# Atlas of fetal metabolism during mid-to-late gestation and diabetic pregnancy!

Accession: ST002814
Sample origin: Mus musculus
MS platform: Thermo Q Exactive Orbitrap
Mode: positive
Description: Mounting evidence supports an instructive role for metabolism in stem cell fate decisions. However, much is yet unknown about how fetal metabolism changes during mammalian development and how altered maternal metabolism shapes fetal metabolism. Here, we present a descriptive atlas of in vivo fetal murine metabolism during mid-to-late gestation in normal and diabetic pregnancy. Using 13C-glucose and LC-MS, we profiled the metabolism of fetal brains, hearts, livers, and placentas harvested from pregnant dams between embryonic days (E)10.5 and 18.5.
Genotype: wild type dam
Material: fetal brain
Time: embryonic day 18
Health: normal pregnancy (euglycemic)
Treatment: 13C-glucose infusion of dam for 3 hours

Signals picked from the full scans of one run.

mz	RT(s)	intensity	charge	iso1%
130.1246	340	8.5e4	-	-
130.0895	340	7.7e4	-	-
478.1442	340	6.9e4	-	-
786.1599	340	6.3e4	-	-
130.0924	340	4.4e4	-	-
235.0913	340	4.2e4	-	-
413.1758	340	4.2e4	-	-
259.1637	340	3.9e4	-	-
216.1221	340	3.5e4	-	-
364.1692	340	3.4e4	-	-
174.0494	340	2.5e4	-	-
323.1615	340	1.6e4	-	-
162.0212	340	1.4e4	-	-
130.1012	343	1.4e5	-	-
130.0688	343	1.2e5	-	-
212.0578	343	1.0e5	1	12
152.0677	343	6.2e4	-	-
281.1341	343	5.5e4	-	-
212.1759	343	5.5e4	-	-
244.1277	343	5.5e4	-	-
192.1585	343	5.0e4	-	-
245.1482	346	1.5e5	-	-
257.0729	346	1.0e5	-	-
359.1540	346	8.9e4	-	-
381.1780	346	6.7e4	-	-
203.1016	346	4.3e4	-	-
267.1184	346	3.7e4	-	-
192.1221	346	2.1e4	-	-
156.1012	346	2.0e4	-	-
354.2828	346	1.6e4	-	-
434.1746	349	6.6e4	-	-
155.0420	349	5.3e4	-	-
337.1584	349	4.9e4	-	-
350.1535	349	3.9e4	-	-
240.1077	349	3.7e4	-	-
262.1379	349	2.5e4	-	-
154.0436	353	4.1e4	-	-
174.0379	353	3.9e4	-	-
287.1775	353	2.6e4	-	-
234.9813	353	2.1e4	-	-
160.0961	356	1.5e5	-	-
354.2003	356	1.5e5	-	-
149.0227	356	1.5e5	-	-
157.0965	356	1.3e5	-	-
182.0527	356	1.1e5	-	-
234.1426	356	9.8e4	-	-
498.2777	356	7.8e4	-	-
211.1042	356	7.5e4	-	-
212.0128	356	7.2e4	-	-
253.1145	356	6.1e4	-	-
160.0337	356	5.8e4	-	-
217.1172	356	5.3e4	-	-
224.0576	356	4.1e4	-	-
91.2858	356	4.1e4	-	-
272.0782	356	4.0e4	-	-
428.2041	356	3.9e4	-	-
235.1460	356	3.8e4	-	-
302.1327	356	3.4e4	-	-
279.0995	356	3.3e4	-	-
227.1376	356	2.6e4	-	-
231.1690	359	1.7e5	1	14
297.1429	359	1.6e5	-	-
219.1327	359	1.2e5	-	-
182.1064	359	1.2e5	-	-
212.0634	359	6.2e4	-	-
183.0773	359	5.8e4	-	-
154.0257	359	5.7e4	-	-
90.0551	359	5.3e4	-	-
182.0630	359	3.7e4	-	-
243.1073	359	3.7e4	-	-
446.0671	359	3.2e4	-	-
380.1894	359	3.0e4	-	-
245.1229	359	2.8e4	-	-
73.0755	359	2.2e4	-	-
284.1691	359	2.0e4	-	-
123.0436	362	2.0e5	-	-
226.0439	362	1.9e5	-	-
393.1668	362	1.4e5	1	14
198.0880	362	1.3e5	-	-
309.1459	362	1.1e5	-	-
220.0359	362	9.9e4	-	-
372.0813	362	9.3e4	-	-
254.1222	362	8.6e4	-	-
371.1110	362	8.5e4	-	-
284.0971	362	6.7e4	-	-
174.1480	362	6.5e4	-	-
330.1671	362	6.3e4	-	-
352.1059	362	5.9e4	-	-
363.1528	362	5.5e4	-	-
180.0680	362	3.7e4	-	-
225.0858	362	3.7e4	-	-
207.1233	362	2.9e4	-	-
286.1745	365	1.2e5	-	-
158.0916	365	1.1e5	-	-
182.0551	365	1.1e5	-	-
182.1089	365	9.3e4	-	-
306.0790	365	5.6e4	-	-
166.0968	365	3.4e4	-	-
196.0795	365	3.0e4	-	-
116.0909	368	1.2e5	-	-
